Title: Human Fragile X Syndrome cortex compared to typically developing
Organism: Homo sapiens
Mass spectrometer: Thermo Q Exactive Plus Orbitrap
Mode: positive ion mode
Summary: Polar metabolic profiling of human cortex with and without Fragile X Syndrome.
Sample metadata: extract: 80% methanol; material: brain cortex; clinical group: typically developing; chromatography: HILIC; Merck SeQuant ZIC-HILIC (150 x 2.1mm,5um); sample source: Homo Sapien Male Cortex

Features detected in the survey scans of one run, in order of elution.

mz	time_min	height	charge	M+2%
200.201	8.61	1.1e5	-	-
298.956	8.61	1.0e5	-	-
202.076	8.61	9.3e4	-	-
257.096	8.64	3.8e5	-	-
210.087	8.64	2.3e5	-	-
288.119	8.64	2.0e5	-	-
128.071	8.64	2.0e5	-	-
830.421	8.64	1.5e5	-	-
331.069	8.64	1.2e5	-	-
185.111	8.66	5.7e5	-	-
119.090	8.66	3.7e5	-	-
104.060	8.66	1.7e5	-	-
184.095	8.66	1.6e5	-	-
89.049	8.66	1.3e5	-	-
157.133	8.66	1.0e5	-	-
80.050	8.68	5.2e5	-	-
105.068	8.68	2.9e5	-	-
315.142	8.68	1.6e5	-	-
250.093	8.68	1.3e5	-	-
184.061	8.71	5.8e5	-	-
261.108	8.71	3.1e5	-	-
252.107	8.71	2.7e5	-	-
830.503	8.71	2.1e5	-	-
87.047	8.71	1.7e5	-	-
101.060	8.71	1.4e5	-	-
175.071	8.73	6.3e5	-	-
766.698	8.73	4.5e5	-	-
766.852	8.73	3.2e5	-	-
138.055	8.73	1.6e5	-	-
179.048	8.76	2.4e5	-	-
346.046	8.76	2.1e5	-	-
830.666	8.76	2.0e5	-	-
395.160	8.76	1.9e5	-	-
830.585	8.76	1.7e5	-	-
79.042	8.78	3.2e5	-	-
184.045	8.78	2.2e5	-	-
830.753	8.78	2.0e5	-	-
269.211	8.78	1.4e5	-	-
264.054	8.78	1.3e5	-	-
399.129	8.80	5.4e5	-	-
215.154	8.80	4.7e5	-	-
431.118	8.80	4.7e5	-	-
222.029	8.80	3.9e5	-	-
254.019	8.80	3.3e5	-	-
148.051	8.80	2.7e5	-	-
340.027	8.80	2.7e5	-	-
183.992	8.80	2.2e5	-	-
150.076	8.80	1.6e5	-	-
513.139	8.80	1.4e5	-	-
178.059	8.80	1.3e5	-	-
98.024	8.80	1.2e5	-	-
280.162	8.80	1.1e5	-	-
74.098	8.80	1.1e5	-	-
148.054	8.83	6.3e5	-	-
148.069	8.83	3.6e5	-	-
421.111	8.83	3.6e5	-	-
263.049	8.83	2.2e5	-	-
423.074	8.83	1.8e5	-	-
320.037	8.83	1.6e5	-	-
664.805	8.83	1.5e5	-	-
150.027	8.83	1.3e5	-	-
199.041	8.83	1.2e5	-	-
85.029	8.85	4.3e5	-	-
130.045	8.85	2.6e5	-	-
166.063	8.85	2.3e5	-	-
453.100	8.85	2.2e5	-	-
123.081	8.85	1.1e5	-	-
131.034	8.87	4.3e5	-	-
427.105	8.87	4.0e5	-	-
905.823	8.87	2.5e5	-	-
148.042	8.87	2.4e5	-	-
84.048	8.87	2.1e5	-	-
260.027	8.87	1.3e5	-	-
148.119	8.87	1.2e5	-	-
76.040	8.90	6.0e5	-	-
424.195	8.90	4.9e5	1	-
302.134	8.90	3.8e5	-	-
766.543	8.90	3.2e5	-	-
195.003	8.90	2.9e5	-	-
184.099	8.92	6.0e5	-	-
712.148	8.92	5.7e5	-	-
149.057	8.92	5.1e5	-	-
184.087	8.92	3.5e5	-	-
712.362	8.92	3.1e5	-	-
711.790	8.92	2.6e5	-	-
141.091	8.92	2.2e5	-	-
249.054	8.92	2.0e5	-	-
239.149	8.92	1.5e5	-	-
246.156	8.94	4.2e5	-	-
766.929	8.94	4.2e5	-	-
712.220	8.94	3.7e5	-	-
317.083	8.94	2.8e5	-	-
664.740	8.94	2.6e5	-	-
211.056	8.94	1.9e5	-	-
170.042	8.94	1.7e5	-	-
85.042	8.94	1.4e5	-	-
103.059	8.97	4.2e5	-	-
767.006	8.97	3.6e5	-	-
130.055	8.97	3.0e5	-	-
156.070	8.97	2.8e5	-	-
184.089	8.97	2.5e5	-	-
766.466	8.97	2.2e5	-	-
70.029	8.97	2.0e5	-	-
220.019	8.97	1.5e5	-	-
218.150	8.99	5.4e5	-	-
156.082	8.99	3.0e5	-	-
830.420	8.99	2.7e5	-	-
148.069	8.99	2.7e5	-	-
452.217	8.99	2.4e5	-	-
305.182	8.99	2.0e5	-	-
706.224	8.99	1.9e5	-	-
336.140	8.99	1.7e5	-	-
168.044	8.99	1.3e5	-	-
157.074	9.01	6.5e5	-	-
144.066	9.01	6.2e5	-	-
201.087	9.01	2.8e5	-	-
830.506	9.01	2.5e5	-	-
97.076	9.01	2.4e5	-	-
130.098	9.01	2.0e5	-	-
111.056	9.01	1.8e5	-	-
149.066	9.01	1.8e5	-	-
158.093	9.01	1.8e5	-	-
102.092	9.01	1.5e5	-	-
130.061	9.01	1.1e5	-	-
248.160	9.04	5.0e5	-	-
242.126	9.04	4.2e5	-	-
177.100	9.04	3.8e5	-	-
141.066	9.04	3.6e5	-	-
133.097	9.04	3.2e5	-	-
219.097	9.04	3.1e5	-	-
276.166	9.04	2.4e5	-	-
215.154	9.04	2.3e5	-	-
664.473	9.04	2.2e5	-	-
906.005	9.04	2.0e5	-	-
345.077	9.04	1.7e5	-	-
179.129	9.04	1.4e5	-	-
95.061	9.06	5.9e5	-	-
214.059	9.06	4.8e5	-	-
160.073	9.06	3.6e5	-	-
263.111	9.06	2.3e5	-	-
96.045	9.06	1.6e5	-	-
284.171	9.06	1.6e5	-	-
112.087	9.06	1.5e5	-	-
81.045	9.06	1.5e5	-	-
89.043	9.06	1.3e5	-	-
128.071	9.06	1.1e5	-	-
280.103	9.06	1.1e5	-	-
243.109	9.06	9.4e4	-	-
766.776	9.09	2.3e5	-	-
136.062	9.09	2.2e5	-	-
98.060	9.09	1.7e5	-	-
111.069	9.09	1.7e5	-	-
182.165	9.09	1.1e5	-	-
623.067	9.09	9.6e4	-	-
173.021	9.11	2.6e5	-	-
511.096	9.11	1.2e5	-	-
164.128	9.11	9.7e4	-	-
136.049	9.11	9.2e4	-	-
162.112	9.11	7.1e4	-	-
830.756	9.13	2.5e5	-	-
664.807	9.13	2.1e5	-	-
303.067	9.13	1.2e5	-	-
905.822	9.13	1.2e5	-	-
664.674	9.16	3.6e5	-	-
830.589	9.16	3.3e5	-	-
664.540	9.16	2.0e5	-	-
284.053	9.16	1.9e5	-	-
197.041	9.16	1.2e5	-	-
712.007	9.18	4.7e5	-	-
618.198	9.18	2.5e5	-	-
178.009	9.18	2.4e5	-	-
112.051	9.18	1.9e5	-	-
198.076	9.18	1.6e5	-	-
140.131	9.18	1.4e5	-	-
304.132	9.18	1.0e5	-	-
156.027	9.18	9.0e4	-	-
76.076	9.18	6.0e4	-	-
305.080	9.21	4.0e5	-	-
289.052	9.21	1.8e5	-	-
194.028	9.21	1.6e5	-	-
706.082	9.21	1.4e5	-	-
608.089	9.21	1.3e5	-	-
767.160	9.21	1.1e5	-	-
310.113	9.21	1.1e5	-	-
324.059	9.21	8.7e4	-	-
113.000	9.21	7.8e4	-	-
112.095	9.21	6.4e4	-	-
215.103	9.23	6.0e5	1	-
275.053	9.23	5.0e5	-	-
249.108	9.23	2.6e5	-	-
365.105	9.23	2.0e5	-	-
275.135	9.23	1.9e5	-	-
204.087	9.23	1.8e5	-	-
664.874	9.23	1.6e5	-	-
712.365	9.23	1.5e5	-	-
456.201	9.23	1.3e5	-	-
270.100	9.23	1.1e5	-	-
417.376	9.23	1.0e5	-	-
233.126	9.23	8.8e4	-	-
148.023	9.23	8.4e4	-	-
450.158	9.23	7.8e4	-	-
292.103	9.23	7.6e4	-	-
172.072	9.25	1.4e5	-	-
169.097	9.25	6.5e4	-	-
109.076	9.28	3.4e5	-	-
205.082	9.28	2.8e5	-	-
100.022	9.28	2.6e5	-	-
617.823	9.28	2.3e5	-	-
289.583	9.28	1.8e5	-	-
297.035	9.28	1.3e5	-	-
282.035	9.28	1.2e5	-	-
298.101	9.28	1.2e5	-	-
125.038	9.28	1.0e5	-	-
124.087	9.28	8.4e4	-	-
257.074	9.28	8.3e4	-	-
298.053	9.28	7.9e4	-	-
83.050	9.28	7.5e4	-	-
499.116	9.28	6.3e4	-	-
126.103	9.30	6.4e5	-	-
214.015	9.30	1.3e5	-	-
124.041	9.30	9.5e4	-	-
97.992	9.30	8.5e4	-	-
251.166	9.30	8.4e4	-	-
110.594	9.30	7.7e4	-	-
241.155	9.30	6.4e4	-	-
193.122	9.30	5.8e4	-	-
275.171	9.33	4.2e5	-	-
303.177	9.33	1.9e5	-	-
250.051	9.33	1.9e5	-	-
363.187	9.33	1.8e5	-	-
705.938	9.33	1.2e5	-	-
234.108	9.33	7.7e4	-	-
182.030	9.33	5.9e4	-	-
83.015	9.33	5.6e4	-	-
339.264	9.33	5.3e4	-	-
83.086	9.33	5.1e4	-	-
260.053	9.35	3.7e5	-	-
284.085	9.35	2.7e5	-	-
234.077	9.35	2.7e5	-	-
300.059	9.35	1.1e5	-	-
227.064	9.35	7.5e4	-	-
156.158	9.35	5.9e4	-	-
313.112	9.35	5.0e4	-	-
263.013	9.40	6.6e5	-	-
261.156	9.40	4.3e5	-	-
278.987	9.40	2.0e5	-	-
148.072	9.40	1.6e5	-	-
213.048	9.40	1.6e5	-	-
347.229	9.40	1.5e5	-	-
618.448	9.40	8.9e4	-	-
185.990	9.40	8.4e4	-	-
706.512	9.40	8.2e4	-	-
271.143	9.40	6.6e4	-	-
101.071	9.40	6.2e4	-	-
593.905	9.40	6.2e4	-	-
255.064	9.40	6.0e4	-	-
428.275	9.40	6.0e4	-	-
84.012	9.40	5.7e4	-	-
147.169	9.40	5.5e4	-	-
146.081	9.40	5.2e4	-	-
204.134	9.42	4.2e5	-	-
234.145	9.42	3.4e5	-	-
262.151	9.42	2.4e5	-	-
617.698	9.42	1.1e5	-	-
120.966	9.42	1.0e5	-	-
205.022	9.42	8.7e4	-	-
118.123	9.42	8.5e4	-	-
212.106	9.42	6.1e4	-	-
277.139	9.45	4.7e5	1	-
191.066	9.45	3.4e5	-	-
305.145	9.45	2.6e5	-	-
289.162	9.45	1.4e5	-	-
116.107	9.45	1.2e5	-	-
303.118	9.45	6.8e4	-	-
286.237	9.45	5.4e4	-	-
262.103	9.47	6.3e5	1	-
176.067	9.47	5.8e5	-	-
164.008	9.47	3.7e5	-	-
232.140	9.47	3.0e5	-	-
305.027	9.47	1.5e5	-	-
830.840	9.47	1.2e5	-	-
151.983	9.47	1.1e5	-	-
279.677	9.47	1.0e5	-	-
343.012	9.47	7.4e4	-	-
767.082	9.47	6.8e4	-	-
173.129	9.47	6.8e4	-	-
145.134	9.47	6.7e4	-	-
180.087	9.47	6.5e4	-	-
175.083	9.50	5.3e5	-	-
618.073	9.50	3.2e5	-	-
291.130	9.50	2.7e5	-	-
220.004	9.50	1.5e5	-	-
349.054	9.50	1.1e5	-	-
288.119	9.50	1.1e5	-	-
679.209	9.50	7.6e4	-	-
101.108	9.50	6.6e4	-	-
234.153	9.50	6.6e4	-	-
161.128	9.50	6.5e4	-	-
148.097	9.50	6.2e4	-	-
173.056	9.50	5.9e4	-	-
277.199	9.50	5.1e4	-	-
174.076	9.50	4.5e4	-	-
137.046	9.52	3.4e5	-	-
283.045	9.52	2.9e5	-	-
259.092	9.52	1.9e5	-	-
292.114	9.52	1.7e5	-	-
330.129	9.52	1.4e5	-	-
285.021	9.52	1.3e5	-	-
284.197	9.52	1.3e5	-	-
191.103	9.52	1.1e5	-	-
423.100	9.52	9.8e4	-	-
266.080	9.52	5.6e4	-	-
118.082	9.52	4.5e4	-	-
319.161	9.52	3.9e4	-	-
187.071	9.54	3.8e5	-	-
190.107	9.54	1.4e5	-	-
422.978	9.54	6.5e4	-	-
617.948	9.57	2.6e5	-	-
299.970	9.57	1.1e5	-	-
565.924	9.57	7.0e4	-	-
401.918	9.57	6.5e4	-	-
352.063	9.57	5.0e4	-	-
235.092	9.59	4.2e5	-	-
344.085	9.59	3.0e5	-	-
270.064	9.59	2.4e5	-	-
100.076	9.59	1.4e5	-	-
379.936	9.59	1.0e5	-	-
592.808	9.59	9.2e4	-	-
593.059	9.59	9.2e4	-	-
262.578	9.59	6.8e4	-	-
230.102	9.62	2.9e5	-	-
384.150	9.62	2.5e5	-	-
621.067	9.62	1.3e5	-	-
335.064	9.62	1.2e5	-	-
261.037	9.62	1.1e5	-	-
338.076	9.62	9.9e4	-	-
502.945	9.62	9.4e4	-	-
279.101	9.62	7.1e4	-	-
398.129	9.62	6.9e4	-	-
244.093	9.62	6.6e4	-	-
245.077	9.62	6.3e4	-	-
130.123	9.62	6.2e4	-	-
457.926	9.62	5.3e4	-	-
241.180	9.62	5.1e4	-	-
268.103	9.62	5.0e4	-	-
664.941	9.64	9.7e4	-	-
206.066	9.64	6.5e4	-	-
161.096	9.64	5.2e4	-	-
221.077	9.67	5.5e5	1	-
459.902	9.67	1.8e5	-	-
279.093	9.67	1.0e5	-	-
147.065	9.67	6.8e4	-	-
97.029	9.67	4.3e4	-	-
256.928	9.69	2.4e5	-	-
217.082	9.69	1.8e5	-	-
203.066	9.69	8.5e4	-	-
621.944	9.69	7.8e4	-	-
481.885	9.69	6.6e4	-	-
296.043	9.69	5.8e4	-	-
176.961	9.71	4.9e5	-	-
209.059	9.71	3.2e5	-	-
203.007	9.71	2.2e5	-	-
161.980	9.71	9.7e4	-	-
231.061	9.71	7.7e4	-	-
105.954	9.71	7.1e4	-	-
158.951	9.71	6.9e4	-	-
172.170	9.71	6.1e4	-	-
357.934	9.71	5.6e4	-	-
120.012	9.71	5.2e4	-	-
179.991	9.71	4.9e4	-	-
248.088	9.74	4.1e5	-	-
336.894	9.74	3.3e5	-	-
146.980	9.74	3.0e5	-	-
219.134	9.74	2.3e5	-	-
177.958	9.74	7.3e4	-	-
316.907	9.74	5.3e4	-	-
156.102	9.74	4.8e4	-	-
416.860	9.76	4.6e5	-	-
438.842	9.76	1.5e5	-	-
286.958	9.76	6.8e4	-	-
556.793	9.76	5.9e4	-	-
621.318	9.79	5.9e5	-	-
290.146	9.79	5.0e5	-	-
621.193	9.79	3.2e5	-	-
267.064	9.79	2.1e5	-	-
109.029	9.79	1.8e5	-	-
144.102	9.79	1.6e5	-	-
94.066	9.79	1.3e5	-	-
306.095	9.79	1.3e5	-	-
638.927	9.79	7.7e4	-	-
289.103	9.79	6.6e4	-	-
143.118	9.79	6.0e4	-	-
124.076	9.79	4.8e4	-	-
710.220	9.81	5.4e5	-	-
710.077	9.81	5.2e5	-	-
621.444	9.81	3.1e5	-	-
131.118	9.81	2.7e5	-	-
710.507	9.81	2.3e5	-	-
766.775	9.81	1.9e5	-	-
226.107	9.81	1.8e5	-	-
